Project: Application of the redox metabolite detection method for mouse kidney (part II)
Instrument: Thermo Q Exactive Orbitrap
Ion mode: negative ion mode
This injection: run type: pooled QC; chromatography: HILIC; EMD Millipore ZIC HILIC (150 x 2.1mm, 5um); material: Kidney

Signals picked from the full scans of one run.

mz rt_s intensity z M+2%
609.088 597 9.8e4 - -
185.118 597 8.2e4 - -
402.987 597 8.0e4 - -
401.027 598 2.9e5 - -
290.967 598 2.0e5 - -
448.005 598 1.8e5 - -
345.024 598 1.2e5 - -
620.021 598 1.2e5 - -
118.041 598 1.2e5 - -
466.002 599 2.6e5 1 -
495.101 599 9.8e4 - -
495.042 600 3.8e5 1 -
218.030 600 3.8e5 - -
598.036 600 2.6e5 1 -
176.056 600 2.5e5 - -
213.982 600 2.4e5 - -
162.041 600 2.3e5 - -
421.039 600 2.2e5 - -
224.083 600 1.4e5 - -
216.135 600 1.4e5 - -
445.052 600 1.2e5 - -
341.109 600 1.2e5 - -
273.942 600 1.1e5 - -
640.033 600 1.0e5 - -
393.037 600 9.8e4 - -
394.965 602 5.0e5 1 -
211.001 602 4.7e5 - -
191.010 602 2.4e5 - -
422.954 602 2.1e5 1 -
230.015 602 2.0e5 - -
385.016 602 2.0e5 - -
465.969 602 1.9e5 - -
212.507 602 1.5e5 - -
439.049 602 1.4e5 - -
368.008 602 1.3e5 - -
236.077 602 1.3e5 - -
334.126 602 1.3e5 - -
142.999 602 1.2e5 - -
246.955 602 1.2e5 - -
114.934 602 1.1e5 - -
229.944 602 9.9e4 - -
403.027 602 9.7e4 - -
314.048 602 9.1e4 - -
288.950 602 8.8e4 - -
308.956 604 3.1e5 - -
403.062 604 2.4e5 - -
117.929 604 1.7e5 - -
447.959 604 1.5e5 - -
261.038 604 1.4e5 - -
199.000 604 1.0e5 - -
100.012 604 1.0e5 - -
74.993 604 8.7e4 - -
492.074 604 7.9e4 - -
515.055 605 9.4e5 1 4
353.076 605 1.9e5 - -
303.035 606 4.8e5 - -
533.066 606 4.4e5 1 -
247.049 606 2.5e5 - -
245.971 606 2.5e5 - -
337.055 606 2.3e5 1 -
280.023 606 2.1e5 - -
147.025 606 2.1e5 - -
208.046 606 2.0e5 - -
166.044 606 1.5e5 - -
144.030 606 1.0e5 - -
200.950 606 9.7e4 - -
130.014 606 8.3e4 - -
504.009 606 8.2e4 - -
110.025 606 8.1e4 - -
425.003 607 2.7e5 - -
443.014 607 2.1e5 1 -
164.056 608 6.9e5 - -
185.057 608 4.2e5 - -
148.531 608 2.8e5 - -
210.028 608 2.5e5 - -
268.086 608 2.0e5 - -
345.011 608 1.7e5 - -
129.024 608 1.5e5 - -
218.103 608 1.3e5 - -
230.022 608 1.2e5 - -
293.012 608 1.1e5 - -
697.141 608 1.0e5 - -
250.145 608 1.0e5 - -
103.040 608 8.9e4 - -
493.027 608 8.5e4 - -
820.087 608 8.5e4 - -
531.050 608 8.1e4 - -
481.039 610 8.6e5 - -
408.047 610 7.8e5 - -
428.027 610 7.3e5 1 -
296.038 610 6.9e5 1 11
662.104 610 6.8e5 - -
426.056 610 4.9e5 - -
390.036 610 4.4e5 - -
375.038 610 4.0e5 - -
446.034 610 2.8e5 - -
320.357 610 2.7e5 - -
347.060 610 2.6e5 - -
393.049 610 2.5e5 - -
540.053 610 2.5e5 - -
408.060 610 2.4e5 - -
628.059 610 2.2e5 1 -
365.053 610 2.2e5 - -
307.115 610 2.2e5 - -
316.991 610 1.9e5 - -
256.095 610 1.8e5 - -
320.062 610 1.5e5 - -
295.885 610 1.4e5 - -
272.089 610 1.3e5 - -
390.049 610 1.3e5 - -
319.078 610 1.2e5 - -
538.083 610 1.1e5 - -
246.977 610 9.4e4 - -
345.023 610 8.3e4 - -
83.014 611 5.2e5 - -
76.970 611 4.9e5 - -
271.105 611 3.0e5 - -
130.999 611 3.0e5 - -
679.131 611 2.1e5 1 -
147.024 611 1.9e5 - -
466.132 611 1.7e5 - -
217.016 611 1.5e5 - -
123.902 611 1.0e5 - -
297.153 611 9.6e4 - -
310.071 611 9.1e4 - -
91.040 611 8.6e4 - -
492.010 611 8.2e4 - -
174.017 611 7.9e4 - -
122.036 611 7.9e4 - -
379.029 612 8.2e5 1 8
424.043 612 1.5e5 - -
317.110 613 9.2e5 1 -
152.981 613 8.7e5 - -
84.009 613 8.2e5 - -
407.028 613 4.0e5 1 -
405.029 613 3.1e5 - -
425.038 613 2.6e5 - -
441.050 613 2.5e5 1 -
191.011 613 2.3e5 - -
171.041 613 1.6e5 - -
406.032 613 1.5e5 - -
306.940 613 1.3e5 - -
268.916 613 1.3e5 - -
426.162 613 1.2e5 - -
417.052 613 1.2e5 - -
102.028 613 1.0e5 - -
189.052 613 9.4e4 - -
423.040 615 4.7e5 - -
491.007 615 3.4e5 - -
229.553 615 3.2e5 2 -
258.038 615 2.8e5 - -
613.142 615 2.8e5 - -
343.029 615 2.7e5 - -
294.993 615 2.7e5 - -
243.028 615 2.6e5 - -
213.002 615 2.6e5 - -
280.104 615 2.5e5 1 -
377.013 615 2.3e5 - -
361.039 615 2.3e5 - -
351.098 615 2.2e5 - -
401.132 615 1.8e5 1 -
129.024 615 1.3e5 - -
227.997 615 1.1e5 - -
242.078 615 1.0e5 - -
174.052 615 1.0e5 - -
330.575 615 9.7e4 - -
487.021 615 8.6e4 - -
244.939 615 8.6e4 - -
177.040 615 8.3e4 - -
394.965 616 4.3e5 - -
399.042 617 2.6e5 - -
260.089 617 1.3e5 - -
127.004 617 1.1e5 - -
192.973 617 9.9e4 - -
185.118 617 8.5e4 - -
170.028 617 8.0e4 - -
561.050 619 1.4e5 - -
259.130 619 1.3e5 - -
74.994 619 1.1e5 - -
164.028 619 9.9e4 - -
200.174 619 8.5e4 - -
275.032 619 8.5e4 - -
141.092 619 8.1e4 - -
555.063 619 7.9e4 - -
112.999 619 7.9e4 - -
557.079 620 1.6e5 1 -
266.088 621 5.2e5 - -
539.067 621 4.3e5 1 -
167.997 621 3.3e5 - -
260.998 621 1.7e5 - -
390.982 621 1.5e5 - -
335.073 621 1.4e5 - -
122.968 621 1.3e5 - -
228.996 621 1.1e5 - -
252.994 621 9.5e4 - -
347.018 621 8.3e4 - -
369.022 623 5.2e5 1 -
267.073 623 1.7e5 - -
695.090 623 1.6e5 1 -
391.004 623 9.6e4 - -
